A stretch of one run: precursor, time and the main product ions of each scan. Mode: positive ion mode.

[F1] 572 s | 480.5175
480.521 = 100
208.960 = 13
228.232 = 12
123.082 = 11
421.260 = 10
242.284 = 10
441.306 = 10
140.071 = 9
265.111 = 9
274.787 = 8
300.892 = 8
162.945 = 8
478.331 = 8
233.119 = 7
242.904 = 7
344.880 = 7
307.119 = 7
478.278 = 7
256.262 = 7
201.050 = 6
323.226 = 6
478.548 = 6
270.325 = 6
301.160 = 6
411.235 = 6
222.911 = 6
277.121 = 5
284.293 = 5

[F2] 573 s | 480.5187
480.520 = 100
256.269 = 7
373.165 = 7
171.116 = 7
254.138 = 7
257.273 = 7
341.315 = 7
343.138 = 6
461.292 = 6
208.946 = 6
441.295 = 6
228.232 = 6
233.946 = 6
442.312 = 6
300.883 = 6
241.158 = 5
373.272 = 5
436.388 = 4
343.223 = 4
344.141 = 4
257.781 = 3
409.292 = 3
478.148 = 2
248.246 = 1

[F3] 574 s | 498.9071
158.966 = 100
226.955 = 55
295.016 = 24
192.072 = 22
467.825 = 22
496.561 = 22
159.970 = 21
359.155 = 20
341.205 = 19
90.977 = 19
445.402 = 19
272.916 = 18
480.828 = 17
105.093 = 17
322.868 = 17
322.896 = 15
160.036 = 14
454.122 = 14
497.279 = 13
481.278 = 13
412.839 = 12
156.952 = 12
457.236 = 7
457.500 = 6

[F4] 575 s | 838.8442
430.919 = 100
362.927 = 84
226.953 = 67
184.074 = 55
207.995 = 46
768.601 = 30
652.569 = 25
769.613 = 25
110.027 = 24
780.547 = 24
776.580 = 23
710.520 = 23
286.037 = 21
294.960 = 21
352.910 = 21
426.907 = 21
549.416 = 21
678.740 = 21
770.596 = 20
265.974 = 19
566.900 = 19
600.835 = 19
770.519 = 19
811.584 = 19
835.582 = 19
767.582 = 19
135.005 = 19
651.883 = 18

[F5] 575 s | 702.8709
184.075 = 100
226.954 = 60
339.298 = 15
158.967 = 13
123.117 = 13
227.953 = 13
311.264 = 12
340.296 = 11
362.932 = 9
563.547 = 8
294.945 = 8
616.478 = 8
330.895 = 8
220.215 = 8
279.275 = 7
283.126 = 6
337.275 = 6
699.654 = 6
195.101 = 6
591.864 = 6
185.077 = 6
223.119 = 6
365.009 = 6
493.257 = 6
430.897 = 5
507.364 = 5
508.284 = 5
480.832 = 5

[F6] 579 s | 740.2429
699.219 = 100
701.214 = 75
700.222 = 56
184.076 = 46
294.937 = 44
270.986 = 31
601.515 = 29
336.952 = 27
389.329 = 26
226.952 = 25
558.936 = 25
738.562 = 25
120.967 = 24
164.007 = 24
702.221 = 24
572.836 = 23
681.470 = 23
362.925 = 21
398.872 = 20
222.032 = 20
700.295 = 19
146.984 = 19
263.132 = 19
738.604 = 19
504.338 = 18
535.485 = 18
717.197 = 18
363.850 = 18

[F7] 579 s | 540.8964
200.953 = 100
478.535 = 28
135.006 = 24
360.895 = 24
538.467 = 23
222.908 = 21
201.957 = 21
158.965 = 19
150.134 = 18
211.106 = 17
499.287 = 16
140.961 = 16
197.977 = 16
132.995 = 15
133.984 = 15
203.254 = 15
537.599 = 15
129.987 = 15
497.403 = 15
227.165 = 14
478.818 = 14
298.916 = 13
538.356 = 12
510.336 = 11
506.593 = 11
513.790 = 11
226.956 = 10
517.274 = 10

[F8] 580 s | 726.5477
585.527 = 100
164.007 = 68
361.276 = 56
586.529 = 48
542.494 = 37
666.485 = 37
724.524 = 33
667.506 = 31
203.181 = 30
205.157 = 29
113.132 = 28
339.294 = 27
587.533 = 27
249.153 = 27
109.100 = 26
279.272 = 26
120.965 = 26
119.085 = 25
224.054 = 25
231.169 = 25
133.099 = 24
618.778 = 24
184.072 = 23
444.877 = 23
121.109 = 22
127.144 = 22
683.211 = 22
431.856 = 22

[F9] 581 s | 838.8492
430.918 = 100
226.956 = 64
362.928 = 63
208.003 = 51
566.902 = 47
767.594 = 46
128.077 = 45
175.122 = 35
174.938 = 33
465.233 = 33
340.287 = 32
498.923 = 31
835.603 = 30
836.616 = 30
185.078 = 30
246.231 = 29
510.120 = 28
697.555 = 28
760.788 = 28
780.522 = 28
294.937 = 28
771.580 = 28
228.948 = 27
651.531 = 26
183.997 = 26
160.967 = 25
709.499 = 25
804.546 = 25

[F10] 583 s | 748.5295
184.075 = 100
748.532 = 74
361.276 = 73
705.494 = 55
164.010 = 43
158.966 = 35
185.076 = 29
703.481 = 28
609.526 = 26
270.977 = 26
388.297 = 23
745.506 = 21
203.181 = 21
390.289 = 21
707.501 = 20
200.954 = 20
746.620 = 19
292.312 = 18
607.507 = 18
336.932 = 17
387.298 = 17
169.086 = 15
744.653 = 15
608.528 = 15
746.506 = 15
286.219 = 15
640.767 = 14
137.135 = 14

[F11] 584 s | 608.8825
200.954 = 100
226.955 = 46
336.933 = 44
270.974 = 41
265.963 = 22
146.985 = 21
338.966 = 21
249.155 = 20
310.918 = 19
151.143 = 19
340.911 = 19
197.977 = 17
606.493 = 17
274.269 = 17
179.066 = 17
465.224 = 17
135.003 = 16
158.968 = 16
174.935 = 16
298.874 = 16
302.886 = 16
186.087 = 15
282.320 = 15
544.822 = 15
137.068 = 15
435.262 = 15
300.880 = 14
570.870 = 14

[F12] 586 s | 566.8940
226.953 = 100
564.386 = 17
158.965 = 16
226.992 = 14
564.644 = 13
123.042 = 13
564.441 = 13
453.376 = 12
369.900 = 12
294.937 = 11
208.138 = 11
390.862 = 11
565.330 = 10
284.303 = 10
520.584 = 9
361.221 = 8
564.540 = 8
162.049 = 8
300.890 = 8
228.958 = 8
332.911 = 7
339.142 = 7
200.173 = 6
253.007 = 5
532.402 = 5

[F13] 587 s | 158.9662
146.083 = 100
145.083 = 58
131.060 = 53
115.054 = 38

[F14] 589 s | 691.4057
691.406 = 100
226.955 = 38
184.074 = 21
529.298 = 17
378.171 = 13
197.074 = 13
299.112 = 13
420.896 = 13
352.928 = 13
466.526 = 13
200.950 = 12
388.285 = 12
228.954 = 12
216.935 = 11
621.439 = 11
418.878 = 11
264.923 = 10
284.911 = 10
485.097 = 10
243.941 = 10
689.503 = 10
597.318 = 9
507.266 = 9
470.424 = 9
526.253 = 9
420.864 = 9
689.609 = 9
276.935 = 8

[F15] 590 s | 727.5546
585.534 = 100
681.480 = 91
337.279 = 88
339.292 = 77
586.534 = 72
589.560 = 69
184.075 = 63
164.011 = 62
390.274 = 54
422.302 = 48
723.530 = 47
500.346 = 47
155.177 = 45
542.510 = 45
158.969 = 40
165.001 = 39
724.583 = 38
725.556 = 38
361.275 = 37
291.244 = 33
364.283 = 32
151.147 = 32
708.531 = 32
121.101 = 31
348.207 = 31
226.263 = 31
226.952 = 31
587.547 = 30

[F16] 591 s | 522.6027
522.602 = 100
270.318 = 9
271.322 = 8
298.916 = 8
264.266 = 8
520.221 = 8
322.865 = 7
385.178 = 7
241.928 = 6
348.902 = 6
495.049 = 6
175.961 = 6
435.009 = 6
480.518 = 5
360.261 = 5
436.243 = 5
506.544 = 5
520.416 = 5
518.511 = 5
520.293 = 5
146.980 = 4
519.109 = 4
332.229 = 4
230.918 = 4
340.874 = 4
519.227 = 3
385.823 = 3
518.688 = 2

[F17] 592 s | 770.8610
184.075 = 100
226.954 = 67
430.916 = 34
158.964 = 29
731.506 = 29
294.939 = 25
195.004 = 21
164.010 = 21
768.593 = 21
185.083 = 20
362.931 = 19
709.517 = 17
711.534 = 15
466.560 = 13
183.093 = 13
563.550 = 12
146.977 = 12
146.990 = 12
186.103 = 12
708.511 = 12
492.833 = 11
588.779 = 11
261.076 = 10
135.006 = 10
489.244 = 10
727.494 = 10
548.824 = 10
631.566 = 10

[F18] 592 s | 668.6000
668.600 = 100
466.536 = 36
158.962 = 23
390.308 = 22
666.733 = 22
126.054 = 21
665.454 = 21
174.943 = 19
349.895 = 19
200.950 = 19
266.273 = 19
637.412 = 19
507.862 = 18
508.836 = 18
168.065 = 18
433.230 = 17
599.909 = 17
467.556 = 16
138.062 = 16
238.111 = 16
311.290 = 16
545.319 = 16
651.629 = 16
226.949 = 15
404.939 = 15
464.190 = 15
386.292 = 14
397.227 = 13

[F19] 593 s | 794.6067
184.074 = 100
226.952 = 45
794.614 = 44
735.540 = 32
185.078 = 27
195.002 = 26
736.534 = 21
651.523 = 20
723.547 = 19
737.538 = 18
268.140 = 18
733.521 = 17
146.990 = 17
725.541 = 16
602.539 = 16
606.558 = 16
622.258 = 16
183.094 = 15
724.582 = 15
760.552 = 15
725.581 = 14
666.533 = 14
791.643 = 13
590.581 = 13
294.927 = 13
179.983 = 13
616.809 = 13
169.158 = 12

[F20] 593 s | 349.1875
349.187 = 100
230.081 = 48
222.914 = 37
262.258 = 36

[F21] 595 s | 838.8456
430.920 = 100
362.927 = 60
226.952 = 48
770.511 = 40
498.914 = 40
208.000 = 28
184.075 = 28
431.918 = 23
566.891 = 21
650.563 = 21
804.569 = 20
294.949 = 19
700.765 = 19
143.109 = 17
185.077 = 17
714.849 = 17
489.323 = 17
173.079 = 16
468.551 = 16
209.015 = 16
564.791 = 15
650.832 = 15
779.535 = 15
129.985 = 15
653.561 = 14
413.227 = 14
568.889 = 14
638.794 = 14

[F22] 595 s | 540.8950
200.956 = 100
270.981 = 38
537.584 = 37
226.957 = 35
265.963 = 29
538.582 = 28
336.930 = 24
474.833 = 22
537.612 = 19
295.139 = 17
269.138 = 16
264.279 = 16
271.984 = 16
366.913 = 16
510.849 = 16
268.939 = 15
502.496 = 15
505.313 = 15
294.951 = 14
537.816 = 14
539.322 = 14
137.058 = 14
475.145 = 13
378.915 = 12
538.832 = 12
404.919 = 12
538.471 = 12
497.284 = 11

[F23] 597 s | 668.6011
668.604 = 100
226.111 = 35
158.962 = 24
519.876 = 14
431.389 = 14
369.950 = 13
311.312 = 12
200.958 = 12
465.246 = 12
333.173 = 12
398.890 = 12
259.936 = 12
369.093 = 12
404.915 = 12
570.861 = 12
325.875 = 11
270.976 = 11
312.876 = 11
467.536 = 11
264.930 = 11
372.189 = 11
665.449 = 11
244.974 = 10
474.244 = 10
382.908 = 10
466.526 = 10
558.560 = 10
258.917 = 10

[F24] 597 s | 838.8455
430.921 = 100
362.930 = 67
207.999 = 43
226.953 = 39
770.537 = 30
566.884 = 27
768.602 = 27
498.911 = 24
770.602 = 23
771.541 = 22
200.951 = 19
158.961 = 18
185.081 = 17
109.098 = 17
653.603 = 17
295.947 = 17
767.585 = 17
777.567 = 17
345.165 = 16
428.921 = 16
466.535 = 16
702.884 = 16
711.809 = 16
747.502 = 16
779.611 = 16
652.528 = 16
689.860 = 16
353.213 = 16

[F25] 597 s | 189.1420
134.097 = 100
160.115 = 63
135.100 = 52
173.116 = 41
174.116 = 32
133.073 = 29
148.115 = 28
150.124 = 28
159.094 = 27
163.120 = 27
115.055 = 26
149.121 = 25
146.094 = 16
145.071 = 10

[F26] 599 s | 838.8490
430.920 = 100
362.927 = 80
208.001 = 63
770.529 = 60
226.953 = 52
770.600 = 42
653.549 = 37
771.518 = 36
768.604 = 33
566.893 = 32
835.704 = 28
408.467 = 27
835.547 = 27
498.908 = 25
769.610 = 25
428.822 = 24
666.877 = 23
294.942 = 23
107.085 = 23
772.497 = 23
777.556 = 22
499.919 = 21
654.574 = 21
476.887 = 20
723.747 = 20
655.573 = 19
336.932 = 19
431.075 = 19

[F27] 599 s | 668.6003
668.606 = 100
158.966 = 24
226.954 = 21
666.404 = 12
652.778 = 12
370.881 = 12
665.495 = 12
200.948 = 11
260.964 = 11
540.806 = 10
294.931 = 10
244.977 = 10
196.109 = 9
237.108 = 9
309.937 = 9
341.297 = 9
242.960 = 9
466.535 = 9
536.773 = 9
218.918 = 9
265.964 = 9
541.834 = 9
666.451 = 9
468.238 = 8
325.979 = 8
610.853 = 8
369.238 = 8
665.452 = 8

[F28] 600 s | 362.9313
158.965 = 100
90.977 = 46
123.090 = 31
361.221 = 30
228.969 = 28
214.048 = 24
216.129 = 23
226.958 = 23
230.060 = 21
148.112 = 21
231.070 = 18
232.063 = 18
307.234 = 17
221.135 = 16
360.363 = 15
298.142 = 12
348.794 = 8

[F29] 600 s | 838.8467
430.920 = 100
226.954 = 58
184.074 = 37
208.000 = 35
836.642 = 32
770.543 = 29
431.914 = 24
498.905 = 23
709.517 = 22
362.936 = 21
566.888 = 20
770.503 = 19
217.081 = 19
634.862 = 18
651.536 = 17
472.931 = 16
706.773 = 16
742.586 = 16
438.186 = 15
652.544 = 15
614.780 = 15
806.572 = 15
770.593 = 14
363.923 = 14
381.301 = 14
769.552 = 14
519.880 = 13
570.885 = 13

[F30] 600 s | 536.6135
536.620 = 100
283.331 = 13
179.068 = 13
197.975 = 13
445.201 = 12
158.960 = 11
274.005 = 11
107.966 = 10
265.963 = 10
200.954 = 10
249.150 = 10
129.989 = 10
265.144 = 9
284.300 = 9
412.370 = 9
247.958 = 9
270.321 = 9
526.846 = 9
366.901 = 8
515.456 = 8
534.594 = 8
425.896 = 8
333.209 = 8
533.620 = 8
355.093 = 7
363.259 = 7
285.304 = 7
422.208 = 7

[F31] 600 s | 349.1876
349.188 = 100
319.238 = 65
334.209 = 47
262.261 = 39
212.044 = 37
300.890 = 33
237.123 = 32
347.246 = 30
207.060 = 24
268.163 = 22
221.123 = 12

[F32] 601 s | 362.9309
158.963 = 100
90.992 = 40
250.226 = 40
300.887 = 39
361.266 = 32
237.120 = 32
349.166 = 28
226.967 = 27
228.030 = 27
230.066 = 27
344.249 = 18
147.045 = 11
306.216 = 9
359.358 = 9

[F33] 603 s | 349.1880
349.187 = 100
133.099 = 37
163.013 = 33
330.023 = 31

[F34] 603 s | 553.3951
550.629 = 100
551.642 = 97
313.181 = 89
314.192 = 39
483.284 = 23
551.411 = 23
253.121 = 22
265.960 = 22
226.228 = 22
271.284 = 22
121.059 = 21
270.272 = 21
499.541 = 20
551.369 = 20
254.294 = 19
422.813 = 19
226.953 = 18
237.114 = 18
224.918 = 17
240.941 = 17
288.926 = 16
307.182 = 16
420.802 = 16
255.126 = 15
484.269 = 15
488.755 = 15
293.132 = 15
211.091 = 14

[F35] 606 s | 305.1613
212.243 = 100
123.086 = 43
305.158 = 43
91.057 = 33
303.218 = 32
172.109 = 30
287.166 = 18
261.198 = 18

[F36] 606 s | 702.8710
226.953 = 100
184.075 = 70
337.280 = 58
339.294 = 46
364.268 = 37
362.928 = 34
294.943 = 27
338.281 = 21
158.963 = 14
279.276 = 11
430.916 = 11
97.104 = 11
530.851 = 10
139.114 = 10
559.512 = 10
563.502 = 10
123.119 = 9
149.133 = 8
229.143 = 8
403.363 = 8
227.957 = 8
135.009 = 8
336.932 = 8
109.102 = 8
364.439 = 8
541.501 = 8
319.273 = 8
522.620 = 7

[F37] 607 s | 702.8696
226.955 = 100
184.075 = 80
337.277 = 75
339.294 = 47
362.931 = 45
364.266 = 22
158.963 = 22
338.276 = 18
294.941 = 18
560.514 = 15
265.247 = 15
561.508 = 13
340.297 = 13
153.128 = 12
365.272 = 12
267.134 = 11
337.879 = 11
559.505 = 11
430.929 = 11
284.293 = 10
432.104 = 10
121.105 = 10
657.474 = 10
261.257 = 10
522.532 = 9
245.239 = 9
362.860 = 9
666.872 = 9

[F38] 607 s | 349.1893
349.186 = 100
264.274 = 31
347.257 = 30
215.063 = 25
269.155 = 21
293.187 = 20
144.961 = 19
347.316 = 19
291.159 = 17
256.272 = 16
345.328 = 16

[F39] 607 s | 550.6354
550.631 = 100
313.182 = 19
244.903 = 14
350.063 = 11
129.987 = 11
239.101 = 11
364.891 = 11
330.895 = 10
150.129 = 10
230.931 = 10
298.922 = 10
324.859 = 10
345.240 = 10
502.418 = 9
190.931 = 9
412.831 = 9
272.111 = 9
162.942 = 8
520.593 = 8
270.043 = 8
493.540 = 8
350.201 = 8
286.886 = 7
504.209 = 7
226.956 = 7
437.224 = 7
547.473 = 7
243.217 = 7

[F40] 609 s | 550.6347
550.634 = 100
398.878 = 13
297.170 = 12
307.189 = 11
298.916 = 11
489.842 = 10
230.926 = 10
402.316 = 10
548.353 = 10
492.569 = 10
167.102 = 9
548.554 = 9
546.830 = 9
268.297 = 9
338.355 = 9
200.951 = 9
501.736 = 9
313.181 = 8
349.903 = 8
226.945 = 8
348.999 = 8
548.628 = 8
312.876 = 7
320.858 = 7
412.321 = 7
457.751 = 5
463.359 = 5
516.324 = 5

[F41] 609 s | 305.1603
305.162 = 100
273.146 = 33
213.244 = 28
212.241 = 20
129.987 = 20
276.161 = 18
91.055 = 17

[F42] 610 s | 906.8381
430.920 = 100
566.893 = 80
362.931 = 79
226.957 = 53
771.544 = 42
772.531 = 42
498.904 = 40
770.520 = 39
674.267 = 35
243.954 = 34
703.462 = 31
650.862 = 31
226.090 = 30
794.513 = 30
587.567 = 29
834.599 = 29
647.896 = 28
562.324 = 28
586.868 = 27
158.966 = 26
868.708 = 26
169.099 = 26
607.542 = 26
804.716 = 26
691.209 = 25
903.553 = 25
904.594 = 24
567.883 = 23

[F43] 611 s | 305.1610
305.164 = 100
212.237 = 90
150.134 = 38
91.068 = 33
213.237 = 32
289.129 = 19

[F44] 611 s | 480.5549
480.556 = 100
242.288 = 15
163.077 = 14
207.109 = 13
478.339 = 13
390.854 = 11
162.945 = 10
228.271 = 10
278.096 = 10
237.114 = 9
232.916 = 9
347.888 = 9
250.254 = 9
275.090 = 8
240.920 = 8
238.123 = 8
230.926 = 7
478.500 = 7
442.308 = 7
478.836 = 7
296.330 = 7
344.130 = 6
329.250 = 6
436.268 = 6
478.705 = 6
371.157 = 5
477.065 = 5
240.725 = 2

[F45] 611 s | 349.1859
349.185 = 100
285.072 = 23
305.169 = 15
347.261 = 15
261.070 = 14
183.964 = 13

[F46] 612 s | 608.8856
200.955 = 100
336.930 = 37
135.005 = 22
226.954 = 17
606.630 = 16
265.964 = 15
420.851 = 14
270.977 = 13
117.087 = 12
121.105 = 12
577.403 = 12
281.254 = 11
299.308 = 11
380.963 = 11
491.275 = 11
538.194 = 11
446.890 = 10
605.640 = 10
296.221 = 9
379.000 = 9
510.561 = 9
158.963 = 8
298.902 = 8
130.985 = 8
606.663 = 8
167.045 = 8
350.033 = 8
534.112 = 8

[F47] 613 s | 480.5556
480.559 = 100
158.971 = 7
230.943 = 7
135.004 = 7
410.343 = 7
162.935 = 7
256.316 = 6
420.855 = 6
240.911 = 6
213.199 = 5
123.044 = 5
270.312 = 5
465.246 = 5
308.117 = 5
323.036 = 5
461.792 = 5
337.177 = 4
217.081 = 4
242.286 = 4
291.156 = 4
129.990 = 4
264.114 = 4
265.085 = 4
165.170 = 4
422.826 = 4
478.831 = 3
478.670 = 2
478.762 = 2

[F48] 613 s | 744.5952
184.077 = 100
336.931 = 29
200.959 = 25
226.959 = 21
265.968 = 18
401.956 = 16
705.489 = 15
605.559 = 13
538.536 = 11
602.524 = 11
404.924 = 10
683.517 = 9
430.920 = 9
104.105 = 8
268.942 = 8
683.479 = 8
277.926 = 8
353.321 = 8
130.031 = 8
158.976 = 8
471.374 = 8
516.939 = 8
537.765 = 7
111.116 = 7
311.010 = 7
164.008 = 7
582.902 = 7
607.493 = 7

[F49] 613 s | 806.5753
747.504 = 100
226.954 = 80
184.074 = 71
806.576 = 63
270.976 = 47
761.540 = 37
398.882 = 36
445.352 = 33
745.475 = 30
624.539 = 29
768.608 = 29
146.980 = 29
449.380 = 28
203.178 = 28
260.951 = 28
337.288 = 28
735.633 = 28
803.531 = 28
357.305 = 27
111.116 = 27
395.867 = 27
645.315 = 27
430.918 = 26
622.422 = 26
216.926 = 26
751.531 = 26
680.286 = 25
803.604 = 25

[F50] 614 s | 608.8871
200.955 = 100
270.980 = 34
226.951 = 25
335.174 = 23
499.109 = 20
135.008 = 19
241.059 = 19
127.054 = 18
129.988 = 18
298.142 = 18
605.905 = 18
223.051 = 17
268.964 = 17
158.963 = 17
162.052 = 16
279.114 = 16
283.264 = 16
197.984 = 16
361.149 = 15
521.610 = 14
187.150 = 14
198.956 = 14
282.136 = 14
294.186 = 14
338.937 = 14
215.150 = 14
439.141 = 14
265.964 = 13

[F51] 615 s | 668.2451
226.955 = 100
668.250 = 48
278.933 = 48
568.310 = 44
666.697 = 44
665.588 = 43
213.013 = 42
184.086 = 39
276.932 = 38
464.907 = 37
421.011 = 36
558.817 = 36
362.936 = 34
665.372 = 33
123.942 = 33
354.920 = 33
375.051 = 33
354.890 = 31
462.879 = 31
237.114 = 31
483.853 = 31
464.877 = 30
498.896 = 30
532.475 = 28
560.810 = 28
462.122 = 27
326.997 = 27
431.926 = 26

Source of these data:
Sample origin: Homo sapiens
Acquired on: maXis
Run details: extract: ethyl acetate then methanol; clinical group: cystic fibrosis; material: sputum; method: Bruker maXis qTOF, positive mode, LC-MS/MS
Dataset: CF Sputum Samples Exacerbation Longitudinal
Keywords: cystic fibrosis, sputum
